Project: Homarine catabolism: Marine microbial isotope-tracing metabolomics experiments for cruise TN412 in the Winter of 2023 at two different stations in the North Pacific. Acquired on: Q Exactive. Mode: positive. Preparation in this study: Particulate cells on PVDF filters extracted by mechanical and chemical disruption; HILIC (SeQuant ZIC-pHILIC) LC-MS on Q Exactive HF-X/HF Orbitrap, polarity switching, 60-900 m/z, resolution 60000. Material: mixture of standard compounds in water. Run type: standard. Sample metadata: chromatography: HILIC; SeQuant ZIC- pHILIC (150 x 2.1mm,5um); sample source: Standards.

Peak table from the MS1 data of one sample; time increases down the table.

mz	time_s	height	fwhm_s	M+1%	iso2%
259.148	572	3.9e4	64	-	-
263.036	572	3.5e4	7	-	-
356.977	572	3.1e4	5	-	-
343.296	572	2.9e4	29	-	-
102.092	573	2.1e5	223	-	-
261.039	573	1.5e5	10	-	-
240.960	573	6.9e4	6	-	-
399.109	573	5.7e4	53	-	-
238.023	573	4.5e4	9	-	-
120.066	573	3.7e4	31	-	-
158.081	573	3.5e4	23	-	-
273.148	573	3.3e4	20	-	-
138.066	573	3.0e4	8	-	-
235.990	573	2.5e4	9	-	-
390.074	574	2.7e4	10	-	-
199.181	574	2.5e4	6	-	-
220.013	575	8.1e4	12	-	-
103.055	575	8.0e4	14	-	-
139.050	575	5.6e4	36	-	-
111.040	575	3.4e4	51	-	-
60.058	575	3.3e4	19	-	-
245.107	575	3.1e4	7	-	-
223.096	575	2.7e4	22	-	-
455.167	576	9.8e4	19	-	-
95.050	576	8.0e4	37	-	-
279.159	576	3.8e4	23	-	-
155.107	576	3.0e4	5	-	-
255.091	576	2.6e4	17	-	-
261.121	576	2.5e4	10	-	-
270.148	577	8.8e4	22	-	-
278.102	577	6.9e4	12	-	-
282.030	577	2.5e4	23	-	-
382.130	577	2.5e4	10	-	-
166.086	578	1.1e5	14	-	-
339.093	578	5.1e4	11	-	-
232.097	578	3.3e4	10	-	-
226.022	578	2.4e4	13	-	-
213.094	579	8.8e4	14	-	-
276.093	579	2.9e4	7	-	-
182.024	579	2.6e4	7	-	-
